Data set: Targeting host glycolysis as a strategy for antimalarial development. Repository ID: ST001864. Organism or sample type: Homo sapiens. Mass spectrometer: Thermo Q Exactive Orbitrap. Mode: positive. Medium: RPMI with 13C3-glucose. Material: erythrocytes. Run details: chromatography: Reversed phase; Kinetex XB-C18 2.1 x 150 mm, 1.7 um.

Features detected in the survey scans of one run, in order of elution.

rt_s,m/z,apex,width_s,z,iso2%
95,172.977,2.7e5,5,-,-
95,147.044,2.2e5,5,-,-
95,301.141,1.1e5,6,-,-
95,140.071,8.1e4,9,-,-
96,261.088,1.9e5,6,-,-
96,117.103,1.3e5,3,-,-
96,85.077,3.3e5,6,-,-
96,137.503,2.9e5,5,-,-
96,226.947,1.1e5,14,-,-
97,197.944,2.1e5,8,-,-
97,116.107,9.3e4,3,-,-
98,193.953,2.1e5,14,-,-
98,170.918,1.1e5,9,-,-
98,168.917,8.6e4,6,-,-
98,76.023,2.1e5,3,-,-
98,342.073,9.8e4,3,-,-
98,118.006,8.3e4,5,-,-
99,191.049,3.4e5,4,-,-
99,135.945,3.1e5,3,-,-
99,229.155,2.9e5,8,-,-
99,97.995,2.7e5,12,-,-
99,176.972,2.0e5,8,-,-
99,180.947,1.9e5,4,-,-
99,178.090,7.7e4,5,-,-
100,627.175,1.6e5,3,-,-
100,134.979,8.6e4,18,-,-
100,215.126,6.9e4,6,-,-
100,185.920,1.0e5,11,-,-
100,245.059,1.0e5,5,-,-
100,421.317,7.4e4,8,-,-
101,142.032,7.4e4,13,-,-
101,189.956,5.9e4,4,-,-
101,308.076,3.0e5,6,-,-
101,152.074,2.7e5,19,-,-
101,225.010,2.1e5,13,-,-
101,664.116,2.0e5,8,-,-
101,350.102,2.0e5,5,-,-
101,432.956,1.9e5,5,-,-
101,653.123,1.8e5,3,-,-
101,332.069,9.4e4,8,-,-
101,704.062,7.8e4,8,-,-
101,191.978,7.6e4,11,-,-
102,315.006,2.9e5,11,-,-
102,203.931,2.3e5,11,-,-
102,76.023,2.2e5,4,-,-
102,424.052,1.8e5,6,-,-
102,193.002,1.8e5,3,-,-
102,207.000,1.7e5,6,-,-
102,434.953,1.6e5,4,-,-
102,168.962,7.6e4,18,-,-
103,211.962,3.3e5,10,-,-
103,127.513,2.8e5,14,-,-
103,162.022,2.2e5,10,-,-
103,257.941,2.0e5,7,-,-
103,285.014,1.8e5,4,-,-
103,546.190,1.7e5,11,-,-
103,290.080,1.7e5,8,-,-
103,398.976,1.7e5,5,-,-
103,177.975,1.5e5,3,-,-
103,617.171,6.8e4,4,-,-
103,150.063,6.5e4,4,-,-
103,205.928,6.2e4,6,-,-
103,205.970,1.7e5,7,-,-
103,668.085,1.4e5,9,1,-
103,255.989,1.3e5,8,-,-
103,134.920,1.3e5,9,-,-
104,165.938,3.1e5,15,-,-
104,616.177,3.0e5,9,-,-
104,275.008,2.7e5,11,-,-
104,331.077,2.6e5,10,-,-
104,76.023,2.5e5,3,-,-
104,324.402,1.8e5,10,-,-
104,637.157,1.8e5,7,-,-
104,77.022,1.7e5,8,-,-
104,219.973,1.7e5,3,-,-
104,364.011,1.5e5,12,-,-
104,354.096,1.5e5,9,-,-
104,324.412,9.8e4,10,-,-
104,390.010,6.6e4,8,-,-
105,221.973,2.3e5,18,-,-
105,157.515,2.1e5,6,-,-
105,79.502,1.7e5,30,-,-
105,291.138,1.3e5,7,-,-
105,183.949,6.8e4,11,-,-
105,128.933,6.6e4,5,-,-
105,302.986,6.3e4,4,-,-
105,174.975,5.9e4,4,-,-
105,162.058,5.1e4,9,-,-
105,204.000,3.3e5,25,-,-
105,122.060,2.0e5,7,-,-
105,291.065,1.8e5,11,-,-
105,166.946,1.7e5,4,-,-
105,361.002,1.6e5,7,-,-
105,179.972,6.6e4,11,-,-
106,451.034,2.0e5,4,-,-
106,234.986,1.6e5,5,-,-
106,231.987,7.0e4,9,-,-
107,102.034,2.0e5,4,-,-
107,208.980,1.8e5,18,-,-
107,113.009,1.7e5,9,-,-
